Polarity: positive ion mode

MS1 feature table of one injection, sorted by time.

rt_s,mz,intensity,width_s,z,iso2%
57,501.940,6.3e1,2,-,-
57,265.017,6.0e1,6,-,-
57,397.036,5.8e1,8,-,-
57,247.047,3.9e1,3,-,-
59,277.030,1.2e2,6,-,-
59,230.991,1.0e2,9,-,-
59,460.193,8.9e1,4,-,-
60,118.087,1.5e2,5,-,-
60,495.007,8.6e1,8,-,-
61,778.047,5.4e1,5,-,-
61,141.962,6.7e1,4,-,-
62,756.060,1.3e2,6,1,29
63,319.038,5.2e1,4,-,-
63,320.032,5.1e1,4,-,-
63,131.037,3.8e1,15,-,-
64,437.940,5.9e1,8,-,-
66,397.992,5.5e1,6,-,-
69,619.990,7.2e1,14,-,-
69,320.037,9.2e1,10,-,-
70,677.056,1.1e2,12,-,-
70,705.060,8.8e1,8,-,-
70,319.041,8.2e1,13,-,-
71,413.954,6.2e1,7,-,-
71,757.025,5.4e1,3,-,-
71,694.018,4.4e1,7,-,-
71,437.948,4.3e1,6,-,-
71,695.024,4.2e1,3,-,-
72,810.928,7.5e1,10,1,-
72,179.047,6.2e1,4,-,-
72,678.057,4.3e1,7,-,-
73,310.088,7.6e1,8,-,-
73,179.050,7.2e1,8,-,-
73,141.019,9.8e1,6,-,-
73,589.984,6.7e1,6,-,-
73,129.019,4.8e1,4,-,-
73,119.033,4.6e1,7,-,-
73,812.925,4.4e1,11,-,-
73,509.022,4.4e1,4,-,-
73,789.999,3.5e1,7,-,-
74,576.002,6.5e1,5,-,-
74,256.083,5.8e1,5,-,-
74,1052.039,4.6e1,7,1,-
74,124.040,6.2e1,3,-,-
75,175.121,4.6e1,4,-,-
76,158.963,3.7e1,4,-,-
76,692.019,3.5e1,4,-,-
77,703.094,8.6e1,3,-,-
77,608.014,5.8e1,4,-,-
77,757.015,5.8e1,11,-,-
77,334.998,4.1e1,3,-,-
77,382.032,1.6e2,3,-,-
77,477.946,9.4e1,5,-,-
77,461.989,6.3e1,4,-,-
77,424.032,5.9e1,3,-,-
77,731.107,3.6e1,3,-,-
78,397.153,4.6e1,4,-,-
79,277.032,6.6e1,4,-,-
79,319.041,6.1e1,7,-,-
79,197.046,5.1e1,4,-,-
79,320.034,5.0e1,3,-,-
80,360.037,9.7e1,18,1,-
80,124.040,4.0e1,3,-,-
80,695.018,3.9e1,4,1,-
80,320.039,6.9e1,6,-,-
81,677.061,9.9e1,6,-,-
81,287.969,5.4e1,7,-,-
81,281.086,4.7e1,13,-,-
81,810.932,4.7e1,8,-,-
81,113.965,4.2e1,32,-,-
81,694.029,3.5e1,6,-,-
82,304.040,8.9e1,6,-,-
84,692.015,3.5e1,4,-,-
85,141.960,8.3e1,35,-,-
85,816.154,7.1e1,5,1,-
85,162.024,6.3e1,7,-,-
85,104.054,6.2e1,6,-,-
85,1080.052,6.2e1,7,-,-
85,415.955,5.4e1,12,-,-
85,721.034,4.5e1,3,-,-
86,133.033,1.3e2,6,-,-
86,667.110,6.6e1,8,-,-
86,311.093,4.7e1,5,-,-
87,976.185,6.2e1,6,-,-
87,721.027,6.0e1,3,-,-
87,454.979,4.2e1,17,-,-
87,1082.040,3.8e1,7,-,-
87,233.061,8.3e1,5,-,-
87,340.077,6.6e1,6,-,-
87,1079.044,4.5e1,8,-,-
87,707.058,4.4e1,7,-,-
88,251.070,6.2e1,8,-,-
88,1081.038,3.8e1,4,-,-
89,482.096,1.5e2,8,1,-
89,542.047,4.1e1,5,-,-
89,664.090,1.1e2,6,1,14
89,304.043,8.3e1,4,-,-
90,1023.116,8.5e1,6,1,-
90,307.075,6.5e1,16,-,-
90,335.002,4.2e1,13,-,-
91,412.950,3.9e1,9,-,-
91,415.960,3.9e1,5,-,-
91,413.955,8.4e1,31,1,-
92,692.008,8.2e1,6,-,-
92,678.059,6.1e1,3,-,-
92,320.035,6.6e1,10,-,-
93,415.951,3.9e1,4,-,-
93,974.155,6.4e1,11,-,-
93,362.037,4.4e1,3,-,-
94,575.999,1.3e2,12,1,-
94,695.018,7.2e1,8,-,-
94,888.990,5.5e1,8,-,-
94,1412.087,3.5e1,7,-,-
95,663.059,1.2e2,8,-,-
95,319.042,6.0e1,13,-,-
95,145.051,5.1e1,10,-,-
95,646.985,4.4e1,7,-,-
95,625.986,4.5e1,8,1,-
95,262.071,4.0e1,4,-,-
95,1116.030,3.9e1,7,1,37
95,1168.051,3.6e1,9,-,-
96,120.030,1.0e2,9,-,-
96,757.011,7.8e1,10,-,-
96,1102.033,6.4e1,11,-,-
96,661.081,5.9e1,9,-,-
96,918.158,5.6e1,6,-,-
96,1051.041,5.4e1,8,-,-
96,721.058,5.3e1,4,-,-
96,1000.134,3.7e1,5,-,-
96,287.967,1.4e2,11,1,11
96,998.121,9.8e1,4,-,-
96,1411.058,4.4e1,6,-,-
97,1022.084,5.6e1,7,-,-
97,567.027,5.1e1,6,1,-
97,119.036,1.3e2,9,-,-
97,450.013,4.2e1,11,-,-
97,451.013,3.5e1,4,1,-
98,663.063,1.2e2,6,-,-
98,809.037,3.5e1,9,-,-
98,692.015,9.6e1,8,-,-
98,973.169,7.5e1,14,-,-
98,302.064,6.2e1,12,-,-
100,810.944,3.5e1,7,-,-
100,304.040,1.0e2,13,1,-
101,334.996,4.9e1,7,-,-
102,211.964,9.5e1,5,1,24
102,326.964,7.7e1,4,1,-
102,256.965,4.4e1,4,-,-
102,228.968,8.5e1,5,-,-
105,141.960,1.5e2,68,-,-
106,130.970,3.9e1,6,-,-
108,124.041,7.5e1,3,-,-
108,270.095,1.1e2,4,-,-
109,128.953,4.5e1,9,-,-
110,173.141,9.7e1,4,-,-
111,385.123,3.8e1,3,-,-
112,482.095,6.2e1,5,-,-
112,637.099,7.9e1,3,-,-
113,275.560,1.5e2,3,1,-
113,165.055,1.3e2,4,-,-
113,409.076,1.3e2,4,1,-
113,312.131,1.1e2,3,-,-
113,307.507,1.1e2,2,-,-
113,243.045,8.4e1,5,-,-
113,269.562,8.2e1,4,1,-
113,136.077,7.2e1,3,-,-
113,319.061,6.2e1,3,-,-
113,668.054,5.9e1,3,-,-
113,1225.280,5.4e1,3,-,-
113,299.561,5.1e1,3,-,-
113,242.556,5.0e1,3,-,-
113,101.024,4.1e1,4,-,-
114,166.072,6.1e1,4,-,-
115,332.126,4.7e1,4,-,-
116,241.155,6.5e1,15,-,-
117,414.157,5.2e1,3,-,-
118,306.144,7.3e1,3,-,-
118,133.107,3.6e1,4,-,-
119,128.951,4.6e1,12,-,-
120,138.092,5.5e1,4,-,-
120,412.150,4.6e1,3,-,-
122,164.075,1.2e2,3,-,-
122,148.053,6.5e1,3,-,-
122,307.575,4.3e1,6,-,-
122,116.072,8.9e1,4,-,-
122,149.046,5.2e1,3,-,-
122,180.071,4.6e1,3,-,-
124,140.035,5.7e1,4,-,-
125,102.127,6.7e1,3,-,-
125,366.129,3.9e1,4,-,-
130,342.135,1.2e2,2,-,-
131,186.958,5.5e1,18,-,-
131,111.019,3.4e1,10,-,-
132,361.132,4.9e1,2,-,-
133,307.079,7.9e1,4,-,-
134,282.154,6.3e1,5,-,-
134,347.007,9.9e1,2,-,-
134,427.968,8.4e1,4,-,-
134,294.099,5.8e1,3,-,-
135,348.014,6.7e1,4,-,-
136,319.047,5.2e1,4,-,-
136,229.106,4.2e1,5,-,-
136,324.063,6.0e1,3,-,-
136,130.050,3.8e1,5,-,-
137,516.088,4.3e1,5,-,-
138,307.073,6.1e1,3,-,-
142,146.060,7.4e1,3,-,-
142,323.055,4.6e1,5,-,-
143,180.066,1.0e2,3,-,-
144,227.077,7.8e1,4,-,-
144,508.137,1.1e2,3,1,-
145,397.021,7.6e1,2,-,-
145,381.058,6.0e1,3,-,-
145,360.119,5.6e1,3,-,-
145,302.123,4.2e1,6,-,-
146,303.987,6.5e1,4,-,-
146,117.039,4.9e1,3,-,-
146,367.056,3.6e1,3,-,-
146,186.959,5.5e1,4,-,-
147,130.009,4.2e1,32,-,-
148,291.080,3.9e1,5,-,-
150,327.047,4.7e1,4,-,-
151,127.040,1.2e2,3,1,-
151,311.073,9.3e1,4,-,-
151,313.050,5.5e1,2,-,-
151,109.028,3.6e1,3,-,-
152,461.955,1.5e2,3,-,-
152,328.085,1.4e2,3,-,-
152,431.995,1.3e2,5,-,-
152,166.036,1.2e2,3,-,-
152,118.033,1.1e2,3,-,-
152,148.026,8.7e1,3,-,-
152,460.947,5.8e1,2,-,-
152,380.997,1.4e2,4,1,-
153,485.200,1.0e2,4,-,-
153,121.086,9.4e1,2,-,-
154,369.121,5.4e1,3,-,-
154,131.051,5.3e1,3,-,-
154,149.060,3.5e1,3,-,-
156,186.958,5.4e1,13,-,-
157,102.013,3.5e1,10,-,-
158,158.082,9.2e1,4,-,-
158,358.082,7.5e1,7,-,-
158,369.997,4.7e1,5,-,-
158,195.122,5.5e1,4,-,-
159,162.056,6.1e1,3,-,-
161,279.100,4.9e1,4,-,-
164,282.976,9.5e1,2,-,-
164,182.047,4.7e1,4,-,-
167,341.128,4.9e1,3,-,-
168,439.210,6.7e1,3,-,-
168,225.074,5.5e1,4,-,-
168,299.049,5.4e1,3,-,-
168,454.048,3.7e1,4,-,-
169,534.013,9.3e1,3,-,-
169,278.122,5.6e1,4,-,-
169,174.968,5.6e1,4,1,-
169,535.032,4.0e1,3,-,-
169,453.050,4.4e1,4,-,-
170,186.959,5.6e1,7,-,-
171,355.110,1.1e2,3,-,-
173,113.965,1.3e2,95,-,-
174,186.955,6.3e1,7,-,-
174,192.142,1.5e2,3,-,-
176,186.959,5.9e1,12,-,-
178,284.989,6.8e1,3,-,-
178,434.005,9.8e1,2,-,-
178,285.996,6.9e1,3,-,-
178,244.969,5.3e1,3,-,-
182,239.147,6.4e1,3,-,-
182,128.953,7.0e1,85,-,-
183,369.113,4.7e1,8,-,-
183,102.014,4.5e1,60,-,-
187,130.009,5.8e1,28,-,-
187,186.956,5.4e1,10,-,-
188,334.033,1.4e2,3,-,-
188,117.093,6.8e1,4,-,-
188,379.066,6.2e1,3,-,-
188,342.170,6.1e1,2,-,-
190,330.210,4.9e1,2,-,-
190,626.042,1.3e2,3,-,-
191,155.036,1.0e2,2,-,-
191,339.987,9.5e1,3,-,-
191,137.023,3.9e1,3,-,-
192,413.135,7.3e1,3,-,-
192,193.052,5.7e1,3,-,-
193,146.062,4.1e1,3,-,-
196,186.957,5.7e1,4,-,-
196,102.014,4.2e1,15,-,-
197,307.166,5.8e1,2,-,-
198,158.004,1.1e2,87,-,-
199,393.065,7.7e1,4,-,-
199,504.983,6.1e1,2,-,-
199,1040.105,6.9e1,4,-,-
199,283.175,6.5e1,3,-,-
199,916.112,4.8e1,3,-,-
199,351.098,4.2e1,4,-,-
200,209.059,1.1e2,3,-,-
200,1041.114,1.0e2,2,1,-
200,185.125,1.0e2,3,-,-
200,753.066,8.7e1,3,-,-
200,866.202,7.8e1,3,-,-
200,449.063,6.7e1,3,-,-
200,871.069,6.7e1,3,-,-
200,944.150,6.7e1,2,-,-
200,368.100,6.6e1,3,-,-
200,950.013,6.0e1,3,-,-
200,998.067,5.2e1,3,-,-
200,423.022,4.8e1,5,-,-
200,960.164,3.4e1,2,-,-
200,203.130,1.4e2,4,-,-
200,138.128,6.3e1,3,-,-
200,239.046,6.2e1,4,-,-
200,1011.156,5.7e1,4,1,-
200,401.094,5.5e1,4,-,-
200,438.112,5.1e1,4,-,-
200,452.107,4.1e1,4,-,-
201,467.063,1.6e2,4,1,-
201,422.019,1.5e2,3,-,-
202,279.135,8.6e1,3,-,-
203,102.013,3.8e1,4,-,-
204,353.999,9.7e1,3,-,-
204,139.039,8.2e1,2,-,-
204,439.122,6.3e1,3,-,-
204,325.046,4.6e1,4,-,-
205,404.147,1.3e2,3,-,-
205,411.082,8.1e1,3,-,-
205,409.109,5.6e1,4,-,-
205,186.955,5.4e1,8,-,-
205,125.023,3.6e1,3,-,-
207,130.011,4.4e1,8,-,-
209,310.144,6.0e1,4,-,-
211,307.173,9.8e1,3,-,-
211,457.100,5.5e1,4,-,-
215,611.155,7.8e1,4,-,-
215,327.197,5.6e1,4,-,-
217,278.169,1.6e2,3,-,-
220,219.106,5.0e1,2,-,-
220,386.114,4.7e1,3,-,-
220,351.104,3.6e1,3,-,-
222,102.015,4.4e1,21,-,-
222,353.133,4.1e1,3,-,-
223,794.105,6.7e1,5,-,-
223,835.149,3.7e1,4,-,-
224,422.129,1.3e2,2,-,-
224,1138.263,3.9e1,5,-,-
226,1137.262,6.4e1,7,-,-
228,236.134,6.7e1,3,-,-
228,1343.300,4.5e1,3,-,-
229,673.107,1.4e2,2,1,-
229,409.104,1.3e2,3,-,-
229,487.047,1.3e2,4,-,-
229,378.020,9.9e1,2,1,-
229,1059.217,9.3e1,2,-,-
229,414.074,8.9e1,2,-,-
229,602.079,8.2e1,2,-,-
229,599.141,6.7e1,4,2,-
229,233.085,6.0e1,3,-,-
229,174.970,5.9e1,5,-,-
229,609.628,4.5e1,2,-,-
229,406.157,4.4e1,6,-,-
229,637.150,4.1e1,3,-,-
229,175.040,1.4e2,3,1,-
229,487.043,1.2e2,5,-,-
229,325.111,1.2e2,2,-,-
229,209.069,8.5e1,4,-,-
229,388.249,6.8e1,3,-,-
229,371.226,5.4e1,4,-,-
229,227.082,5.1e1,2,-,-
229,448.043,4.8e1,2,-,-
230,922.091,4.3e1,2,-,-
230,925.104,3.7e1,4,-,-
231,382.095,8.8e1,3,-,-
231,398.107,7.1e1,3,-,-
231,383.117,6.9e1,3,-,-
231,783.205,5.7e1,3,-,-
231,531.986,4.4e1,3,-,-
231,401.115,1.3e2,4,1,44
231,452.026,1.2e2,3,-,-
231,423.073,8.8e1,3,-,-
231,595.154,8.8e1,3,1,-
231,385.107,5.5e1,5,-,-
231,931.084,5.0e1,2,-,-
232,431.105,5.1e1,4,-,-
232,381.110,3.7e1,4,-,-
232,757.206,3.9e1,4,-,-
234,102.014,4.6e1,8,-,-
234,409.093,4.5e1,2,-,-
235,128.952,6.5e1,16,-,-
237,386.115,1.6e2,3,1,-
237,790.252,1.2e2,3,-,-
237,797.190,9.5e1,2,1,27
237,664.092,9.3e1,2,-,-
237,827.149,8.3e1,2,-,-
237,175.041,8.1e1,3,-,-
237,320.021,5.5e1,3,-,-
237,242.101,4.9e1,3,-,-
237,174.971,4.6e1,4,-,-
238,635.134,1.3e2,3,-,-
238,369.113,1.1e2,3,-,-
238,341.131,1.1e2,4,-,-
